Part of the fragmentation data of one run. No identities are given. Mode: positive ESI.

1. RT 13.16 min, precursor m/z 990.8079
90.9775 | 124
158.9640 | 266
200.9507 | 96
226.9525 | 999
294.9376 | 57
310.9306 | 93
336.9259 | 89
352.9035 | 58
362.9302 | 173
378.9160 | 209
404.9190 | 54
420.8852 | 99
430.9150 | 220
446.9008 | 209
472.9062 | 88
498.9015 | 46
514.8912 | 297
515.8957 | 65
540.8916 | 55
566.8960 | 61
582.8807 | 325
608.8716 | 50
650.8626 | 141
702.8572 | 48
718.8477 | 206
719.8589 | 46
786.8385 | 106
854.8296 | 87

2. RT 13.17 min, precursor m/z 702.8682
90.9777 | 53
158.9647 | 174
200.9524 | 26
226.9522 | 999
227.9544 | 34
228.9610 | 25
294.9400 | 68
362.9266 | 221
430.9150 | 104

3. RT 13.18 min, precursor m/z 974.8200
158.9651 | 108
200.9509 | 24
226.9520 | 560
294.9400 | 82
336.9267 | 25
352.8978 | 30
362.9271 | 412
363.9282 | 30
413.1068 | 37
420.8811 | 21
430.9146 | 999
431.9167 | 65
446.9259 | 24
472.9078 | 48
498.8424 | 30
498.9039 | 202
504.8562 | 25
566.8917 | 331
567.8929 | 28
598.8699 | 23
634.8799 | 125
640.8376 | 26
650.8664 | 32
702.8617 | 180
703.8647 | 29
770.8710 | 48
838.8320 | 37
906.8244 | 32

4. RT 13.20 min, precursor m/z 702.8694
90.9769 | 51
158.9646 | 192
200.9519 | 37
226.9525 | 999
227.9525 | 41
294.9384 | 92
362.9259 | 209
363.9326 | 23
430.9147 | 107

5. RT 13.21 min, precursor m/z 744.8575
90.9787 | 65
123.0424 | 49
147.0006 | 22
158.9640 | 37
200.9531 | 999
201.9587 | 45
216.9239 | 23
226.9519 | 163
243.7812 | 22
268.9414 | 54
311.1486 | 21
326.9002 | 21
336.9276 | 675
337.9298 | 52
338.9315 | 41
362.9233 | 29
367.1708 | 27
404.9160 | 255
441.2362 | 24
446.9005 | 51
472.9002 | 119
483.2738 | 27
540.8963 | 76
582.8675 | 45
608.8746 | 26
650.8539 | 20

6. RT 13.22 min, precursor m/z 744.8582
64.9784 | 37
90.9758 | 30
158.9646 | 47
181.0813 | 37
195.0978 | 54
200.9532 | 999
201.9560 | 38
202.9557 | 24
211.0939 | 23
226.9523 | 206
237.1120 | 29
268.9419 | 51
310.9259 | 23
336.9272 | 847
337.9373 | 38
378.9131 | 51
385.0347 | 25
404.9127 | 306
405.9044 | 29
430.9128 | 31
431.9180 | 23
446.9245 | 23
472.8984 | 123
473.9016 | 31
540.8958 | 56
582.8755 | 42
650.8706 | 27
718.8571 | 28

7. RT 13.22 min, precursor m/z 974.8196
90.9769 | 55
135.0085 | 31
158.9658 | 81
226.9520 | 418
227.9526 | 59
294.9363 | 68
336.9263 | 49
362.9256 | 569
363.9258 | 76
404.9123 | 32
420.8835 | 39
430.9149 | 999
431.9205 | 31
432.9126 | 60
498.8992 | 313
499.9057 | 49
566.8862 | 670
567.8945 | 33
634.8746 | 250
635.8669 | 46
702.8650 | 201
770.8445 | 85
838.8257 | 56
906.8179 | 34

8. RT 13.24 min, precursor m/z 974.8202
90.9762 | 44
158.9653 | 119
200.9521 | 59
226.9517 | 523
294.9426 | 191
311.1463 | 52
362.9275 | 535
430.9141 | 999
431.9274 | 97
498.8997 | 397
566.8868 | 515
568.8262 | 106
634.8781 | 166
702.8617 | 203
770.8525 | 147

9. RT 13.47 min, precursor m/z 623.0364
125.9901 | 42
331.9506 | 55
351.9608 | 62
353.9561 | 41
393.9712 | 144
413.9797 | 108
415.9726 | 115
455.9871 | 174
457.9816 | 41
475.9923 | 135
477.9890 | 281
478.9875 | 59
540.0073 | 760
541.0078 | 87
558.0170 | 185
623.0314 | 999

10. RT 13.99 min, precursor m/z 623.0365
331.9532 | 74
351.9613 | 40
353.9558 | 47
393.9711 | 137
413.9765 | 132
415.9727 | 97
455.9912 | 125
475.9931 | 152
477.9880 | 341
540.0067 | 811
541.0088 | 106
558.0171 | 265
623.0316 | 999

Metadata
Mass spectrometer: maXis
Sample: run type: blank
Title: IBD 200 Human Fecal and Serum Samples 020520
